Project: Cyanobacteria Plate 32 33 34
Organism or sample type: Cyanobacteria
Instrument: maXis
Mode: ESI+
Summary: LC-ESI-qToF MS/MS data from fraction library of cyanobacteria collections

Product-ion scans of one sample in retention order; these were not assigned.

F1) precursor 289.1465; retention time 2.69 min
289.1472 100
193.1217 12
129.0672 9
105.0692 8
147.1183 6
211.0881 5
211.1329 5

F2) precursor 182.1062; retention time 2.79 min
163.1341 100
182.1055 43
164.1347 31
139.1133 28
154.0733 20
107.0696 19

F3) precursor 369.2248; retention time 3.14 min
369.2263 100
281.1349 26
209.1157 20
367.1392 10
321.1693 9
367.2081 9
351.2166 8
195.0971 8
234.1209 6
151.0779 6
332.1929 5
349.2031 5
150.0687 5
251.1251 5
147.0819 5
119.0870 5
125.0974 5
221.1133 5

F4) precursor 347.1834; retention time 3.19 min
347.1828 100
345.1682 43
293.1999 12
330.1765 11
155.0741 7
331.1935 5
149.0976 5
139.1126 4

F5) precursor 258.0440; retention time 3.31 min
181.1227 100
258.0447 36
146.0943 16
163.1091 16
160.1134 15
135.1172 13
194.0997 11
182.1261 9
121.1028 9
107.0840 8
161.1212 7
134.9529 7
224.0592 7
158.1272 6
103.0506 6
180.1360 6
157.0990 6
221.2319 5

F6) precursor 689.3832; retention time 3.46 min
347.1831 100
365.1929 74
207.0991 71
349.1979 53
348.1851 34
301.1409 15
366.1971 15
319.1524 13
208.1022 11
261.1449 10
331.1934 9
320.1578 8
262.1487 8
689.3817 8
363.1786 7
187.0728 7
291.1899 7
302.1481 7

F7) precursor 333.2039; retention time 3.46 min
333.2031 100
331.1881 16
105.0703 7
173.0996 7
143.0874 7
145.1013 6
317.2135 6
147.1253 5
279.2308 5

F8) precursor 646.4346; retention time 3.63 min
335.2196 100
333.2018 29
336.2231 25
331.1851 15
207.0999 14
249.1442 13
319.1884 7
247.1302 7
303.1530 6
337.1045 6
235.1307 5
159.1169 5
334.2058 5
319.1510 4
305.1687 4
321.1877 4
245.1151 4
263.1234 4

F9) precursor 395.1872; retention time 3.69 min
395.1860 100
315.1943 12
393.2231 4
195.1286 3
173.0938 3
316.1965 3
293.2068 2
247.1224 2
347.1818 2
275.2041 2
138.0377 2
317.2117 2
135.1186 2

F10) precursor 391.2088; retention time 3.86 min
235.1307 100
191.0671 19
247.1274 11
277.2212 10
275.1964 8
245.1140 7
205.0910 7
149.0222 7
357.1752 7
358.1731 7
135.0781 6
389.1920 6
118.0374 5
291.1974 5
247.1663 5
289.1840 5
276.2047 5
349.1679 5

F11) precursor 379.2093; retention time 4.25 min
221.1148 100
379.2108 19
275.1618 15
223.1210 11
205.0822 9
222.1164 7
235.1253 7
276.1613 7
221.7430 5
220.1046 4

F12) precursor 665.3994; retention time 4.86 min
355.1859 100
357.2010 25
356.1879 21
268.1413 19
227.0996 13
267.1352 9
355.2445 8
353.2267 8
333.1996 7
300.1270 7
359.2140 6
352.2202 6
228.1052 6
189.0539 6
334.2200 6
187.0670 5
173.0579 5
337.1813 5

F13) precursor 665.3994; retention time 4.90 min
355.1857 100
353.2291 34
357.2052 26
227.1007 17
239.1222 17
209.1143 16
333.2020 15
268.1405 13
223.1282 12
356.1871 12
246.1612 9
334.2097 8
337.1765 7
253.1398 6
300.1239 6
354.2331 6
337.1077 6
297.1457 5

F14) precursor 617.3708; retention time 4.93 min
333.2040 100
309.2036 68
207.0986 45
287.1620 19
334.2077 18
149.0928 11
310.2062 11
315.1916 11
316.1992 9
291.1928 7
246.1591 7
288.1605 6
195.0972 6
206.1282 4
349.1645 4
235.1300 4
293.2078 4
349.1974 4

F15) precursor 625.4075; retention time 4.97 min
315.1938 100
316.1961 17
333.2034 13
207.0998 9
625.4076 9
317.2036 5
287.1602 5
318.1139 4
334.2081 4
263.1258 3
622.0303 3
303.1571 2
332.1979 2
623.0306 2
499.3171 2
607.3976 2
304.1595 2
331.1848 2

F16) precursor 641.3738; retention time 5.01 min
333.2050 100
207.0994 20
334.2072 17
315.1930 14
247.1305 14
206.1278 8
287.1621 5
133.0628 3
316.1978 3
208.1018 3
246.1585 2
223.1291 2
235.1308 2
248.1341 1
335.2103 1

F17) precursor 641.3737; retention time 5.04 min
333.2051 100
247.1311 55
315.1934 17
334.2077 16
207.0993 14
287.1617 6
248.1336 5
206.1267 4
316.1988 3
235.1311 3
246.1595 3
133.0617 2
246.1230 1
264.1332 1
221.1145 1
331.1843 1
219.1353 1

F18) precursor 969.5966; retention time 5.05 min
349.1689 100
367.1799 42
331.1590 36
269.1060 32
543.2983 20
287.1161 20
350.1710 19
251.0951 19
641.3724 11
623.3623 10
285.1000 10
368.1817 10
544.3032 9
463.2338 8
332.1616 7
288.1208 7
255.0895 6
247.0850 6

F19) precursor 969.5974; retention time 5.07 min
349.1684 100
269.1057 45
367.1782 45
331.1591 37
543.2988 25
350.1711 22
287.1158 20
251.0949 16
368.1816 12
332.1594 11
642.3735 11
641.3730 9
463.2309 9
623.3625 7
544.3035 7
291.1269 7
337.1734 7
309.1339 6

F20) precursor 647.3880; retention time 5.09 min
333.2039 100
334.2077 83
315.1924 37
247.1308 30
207.0993 24
316.1951 20
335.2104 19
248.1351 16
206.1280 15
287.1609 11
208.1028 11
337.1049 10
337.2344 10
337.1741 9
288.1663 8
246.1579 7
223.1304 5
338.1759 5

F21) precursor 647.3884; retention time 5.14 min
333.2034 100
334.2074 93
247.1308 34
315.1946 26
337.1750 20
207.0978 19
287.1609 18
335.2116 18
248.1341 17
288.1636 16
316.1976 16
337.1046 16
339.1935 10
206.1266 10
208.1037 10
337.2332 8
133.0618 8
209.1077 6

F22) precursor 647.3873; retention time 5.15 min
333.2038 100
334.2064 99
207.0982 35
248.1330 35
315.1930 34
247.1303 34
316.1970 28
335.2112 23
287.1604 20
208.1022 16
337.1756 15
337.1057 12
288.1632 10
206.1281 10
207.1270 9
246.1574 8
247.1646 8
339.1940 7

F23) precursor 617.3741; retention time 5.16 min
333.2037 100
309.2034 82
207.0989 47
247.1298 38
315.1927 23
334.2054 19
287.1616 16
310.2075 13
206.1292 10
275.2032 8
291.1935 8
235.1322 8
223.1267 7
121.0633 6
275.1655 6
149.0939 6
151.0736 6
349.1704 5

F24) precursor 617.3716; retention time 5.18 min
333.2035 100
309.2041 48
247.1303 44
207.0985 34
334.2066 22
287.1607 21
315.1921 20
206.1279 9
235.1307 7
316.1950 7
310.2067 6
288.1660 6
219.1340 5
248.1349 5
367.1839 5
246.1593 5
275.1986 4
191.1017 4

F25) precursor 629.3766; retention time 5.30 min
315.1928 100
316.1951 89
319.2229 35
333.2039 34
337.1754 27
317.2002 23
337.1013 23
335.2236 15
247.1328 13
320.2312 13
334.2061 12
338.1042 11
206.1227 9
318.1131 9
287.1646 8
207.1003 8
357.2057 8
349.2030 8

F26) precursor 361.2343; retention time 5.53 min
361.2351 100
359.2143 5

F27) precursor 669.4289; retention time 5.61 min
357.2017 100
335.2214 36
228.1099 35
358.2043 27
206.1259 24
227.1003 16
359.2217 15
277.2148 14
339.1903 13
189.0497 11
361.2396 11
336.2213 10
231.1005 10
317.2029 10
207.1282 8
135.0791 8
131.0069 6
355.1899 6

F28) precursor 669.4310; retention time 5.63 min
357.2019 100
335.2198 55
228.1083 34
206.1262 24
358.2057 23
359.2159 20
317.2108 13
191.0676 12
339.1907 11
227.1019 11
257.1112 9
245.1138 7
277.2200 6
229.1160 6
223.1329 6
336.2216 5
135.0784 5
131.0069 5

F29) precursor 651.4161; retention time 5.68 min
335.2192 100
247.1309 69
336.2220 64
248.1336 34
337.2234 19
318.2143 19
317.2082 19
206.1266 14
337.1051 10
207.1303 9
339.1923 7
249.1370 6
319.2185 5
337.1723 5
338.2299 4
357.2118 4
207.0985 4
135.0777 4

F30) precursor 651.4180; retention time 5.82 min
335.2202 100
336.2227 95
207.0987 86
317.2087 46
337.2253 35
206.1274 29
359.2192 29
339.1912 27
337.1052 27
247.1299 22
318.2126 22
208.1034 19
248.1328 19
207.1281 13
135.0796 12
341.2068 12
360.2204 12
196.1057 10

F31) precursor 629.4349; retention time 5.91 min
317.2089 100
318.2108 22
335.2198 12
315.1906 6
321.2398 5
207.0977 5
247.1292 4
319.2190 3
336.2230 2
337.1078 2
208.1046 2
320.2190 2
338.1087 2
207.1969 2
301.2140 1
313.1847 1
248.1369 1
206.1278 1

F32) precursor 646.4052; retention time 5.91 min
335.2194 100
207.0990 36
247.1301 29
336.2216 15
317.2093 12
206.1272 8
248.1318 5
318.2139 5
208.1020 3
337.1054 3
195.0963 3
135.0785 3
319.2205 2
333.2049 2
175.1095 2
219.1347 2
333.1744 2
337.2270 2

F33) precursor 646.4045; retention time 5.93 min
335.2203 100
207.0989 41
247.1308 24
336.2231 17
206.1290 8
317.2085 8
318.2135 4
208.1025 4
248.1357 4
337.1024 3
219.1365 2
193.0812 2
233.1159 2
333.2024 2
195.1006 2
192.1190 2
175.1125 2
337.2246 2

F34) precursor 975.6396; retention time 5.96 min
351.1830 100
369.1965 63
333.1734 51
247.0844 33
645.4019 25
370.2002 22
352.1862 20
269.1075 19
646.4131 16
339.1951 16
505.2792 14
383.1689 14
545.3066 13
334.1818 13
229.0752 13
663.4119 12
519.3023 11
627.3873 11

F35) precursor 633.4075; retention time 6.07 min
317.2081 100
318.2117 30
339.1898 25
337.1040 25
335.2188 16
321.2393 12
322.2410 12
341.2080 10
207.1010 9
301.2154 9
319.2138 9
335.1272 8
359.2190 8
349.2409 8
301.1461 7
338.1073 7
323.2161 7
283.1664 7

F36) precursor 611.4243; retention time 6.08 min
317.2083 100
301.1402 25
318.2097 21
335.1263 12
319.2143 5
335.2188 4
337.1028 4
283.7019 4
205.1248 3
336.1251 3
411.1832 3
135.1163 3
277.2117 3
336.2295 3
333.1832 3
207.1027 2

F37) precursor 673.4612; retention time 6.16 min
337.2358 100
361.2352 94
359.2195 56
235.1304 48
362.2390 16
338.2382 16
343.2238 14
149.0924 13
360.2208 12
191.0676 10
341.2081 9
231.1013 8
223.1288 5
236.1343 5
319.2240 5
357.2076 4
263.1660 3
344.2241 3

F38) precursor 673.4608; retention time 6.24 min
361.2356 100
337.2350 55
235.1308 35
343.2252 13
362.2393 12
359.2182 10
234.1586 10
315.1917 9
338.2365 8
236.1341 5
274.1892 4
263.1616 4
191.0671 4
344.2299 4
341.2082 3
133.0612 3
316.1946 3
360.2242 2

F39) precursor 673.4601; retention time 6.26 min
361.2349 100
337.2348 65
235.1307 35
343.2239 16
315.1914 14
362.2385 13
275.1608 12
338.2385 12
359.2170 11
234.1586 7
236.1319 6
251.1601 3
344.2242 3
316.1948 3
257.1130 3
263.1623 3
149.0948 3
360.2219 2

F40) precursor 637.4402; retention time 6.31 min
319.2242 100
320.2279 87
321.2307 21
303.2331 11
343.2242 9
341.2066 9
337.2343 6
338.2374 5
279.2314 4
344.2266 4
235.1345 3
322.2325 3
635.4874 3
119.0830 3
342.2086 3
109.1023 2
339.2405 2
121.1007 2

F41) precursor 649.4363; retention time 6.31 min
337.2354 100
235.1302 21
338.2375 15
177.1243 8
149.0932 3
319.2245 3
236.1318 2
195.0998 2
166.0943 2
353.2014 2
223.1304 1
339.2390 1
335.2159 1
320.2285 1
371.2104 1
221.1163 1
194.1271 1
123.0402 1

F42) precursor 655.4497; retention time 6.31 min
319.2244 100
337.2346 40
338.2384 39
320.2274 22
235.1296 19
361.2350 10
317.2071 9
339.2399 8
341.2064 8
236.1334 8
343.2238 7
177.1243 6
275.1591 2
318.2142 2
362.2383 2
149.0953 2
178.1286 2
342.2076 2

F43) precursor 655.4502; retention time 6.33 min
338.2385 100
337.2349 98
319.2236 84
343.2250 24
235.1301 23
339.2403 19
341.2056 16
317.2078 16
177.1245 16
320.2268 15
236.1337 11
149.0941 7
361.2337 7
178.1259 5
195.1003 4
339.1896 4
318.2150 3
150.0971 3

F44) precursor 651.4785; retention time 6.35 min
337.2363 100
235.1305 20
338.2386 18
177.1247 6
149.0935 4
319.2231 3
236.1339 3
317.2079 2
339.2393 2
337.1024 2
195.1357 1
195.0978 1
341.2047 1
194.1266 1

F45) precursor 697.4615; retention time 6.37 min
361.2350 100
359.2214 31
343.2220 19
362.2387 19
383.2170 19
151.0372 17
315.1950 16
235.1279 15
385.2391 11
360.2193 10
219.0979 10
384.2157 10
274.1885 10
173.1003 10
191.0674 10
344.2351 9
275.1636 9
337.2375 9

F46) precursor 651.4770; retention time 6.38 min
337.2361 100
235.1311 31
338.2383 19
236.1336 5
177.1254 5
319.2253 4
339.2438 4
149.0945 3
207.0981 3
337.1036 2
341.2068 2
317.2105 1
208.1035 1
194.1297 1

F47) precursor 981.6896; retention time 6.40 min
353.1996 100
371.2110 64
667.4448 59
257.1036 47
275.1165 41
335.1886 32
668.4475 29
229.0746 28
507.3002 24
336.1924 17
535.3290 16
354.2018 16
239.0934 14
247.0865 14
669.4503 13
649.4313 13
258.1078 11
411.2046 10

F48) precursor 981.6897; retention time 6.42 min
353.1995 100
371.2092 87
229.0753 85
667.4448 65
247.0847 57
668.4476 51
507.2968 51
335.1906 49
275.1173 41
354.2061 27
211.0646 26
257.1069 24
383.1763 23
669.4507 21
535.3248 18
508.3022 17
241.0745 15
359.2183 15

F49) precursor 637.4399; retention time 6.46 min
319.2245 100
320.2274 94
321.2329 25
337.2333 16
343.2236 15
341.2065 13
338.2374 7
303.2336 6
337.1054 4
344.2243 4
339.1910 4
323.2223 4
319.1693 3
249.1828 3
235.1284 3
361.2345 3
207.1006 3
342.2080 3

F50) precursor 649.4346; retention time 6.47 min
337.2356 100
235.1307 22
207.0990 21
338.2375 16
319.2236 4
236.1342 3
149.0929 3
177.1261 2
208.1030 2
335.2185 2
339.2422 2
371.2122 2
320.2296 1
353.2017 1
351.2535 1
337.1057 1

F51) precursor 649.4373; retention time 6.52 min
337.2356 100
235.1305 33
207.1004 23
338.2372 19
319.2241 8
236.1329 5
337.1041 5
208.1034 4
149.0931 4
649.4464 4
335.2156 3
317.2092 2
177.1252 2
351.2532 2
323.1864 2
339.2400 2
335.2556 2
333.1994 2

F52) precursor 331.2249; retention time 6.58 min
331.2238 100
263.2360 13
133.1007 12
149.0584 10
147.1164 10
245.2250 8
264.2374 8
119.0859 8
137.0939 7
109.1017 7
165.1282 7
107.0841 6
193.1578 6
125.1048 6
139.1187 5
229.0757 5
163.1495 5
197.1621 5

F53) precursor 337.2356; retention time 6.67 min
207.0985 100
337.2361 26
235.1270 23
296.2567 18
208.1012 17
259.1656 9
133.1022 9
149.0890 7
299.1591 6
163.0730 5
291.1854 5

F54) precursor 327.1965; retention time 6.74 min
327.1962 100
249.1798 6
293.2453 5
177.1261 5
145.1037 5
131.0830 4
293.2062 4
291.2314 4
149.1290 4
217.1196 3
275.2066 3

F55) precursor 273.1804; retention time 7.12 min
273.1798 100
230.2197 34
194.2001 22
212.2077 12
229.2151 11
109.1001 8
231.2201 8
248.2276 7
193.1939 7
110.1031 6
124.1227 6
95.0841 5
133.1003 5
271.3205 5
123.1204 4
159.1143 4
230.1268 4
195.1960 4

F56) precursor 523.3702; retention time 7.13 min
273.1798 100
523.3688 63
274.1849 15
133.0866 5
193.1913 5
113.0953 5
109.1032 5
521.3671 4
119.0866 3
521.3006 3
483.3376 3
145.1008 3

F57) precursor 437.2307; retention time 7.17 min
437.2305 100
142.9386 73
229.0026 9
159.1183 6
147.1190 4
171.1181 4
144.9361 4
145.0999 4
313.2480 3
131.0853 3
193.1945 3
161.0940 3
149.1277 3
183.1153 3
143.9415 2
119.0869 2
160.9493 2
109.0991 2

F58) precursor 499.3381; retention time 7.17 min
273.1801 100
274.1836 14
499.3363 10
440.2824 3
193.1935 2
211.2031 2
439.2805 2
481.3381 1

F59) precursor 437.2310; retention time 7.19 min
437.2305 100
142.9389 77
229.0015 7
144.9328 6
159.1164 4
239.1509 3
160.9501 3
133.1017 3
123.1173 3
105.0697 3
131.0847 3
253.0976 3
138.9882 2
193.1946 2
145.1021 2
185.1294 2
199.1474 2
405.3459 2

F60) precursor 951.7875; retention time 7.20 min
303.1848 100
285.1740 50
495.3712 41
723.5781 40
513.3841 38
267.1644 33
321.1941 32
724.5796 17
496.3730 17
514.3865 14
304.1877 10
741.5869 8
725.5818 8
286.1765 8
531.3965 8
268.1664 6
742.5876 5
322.1966 5
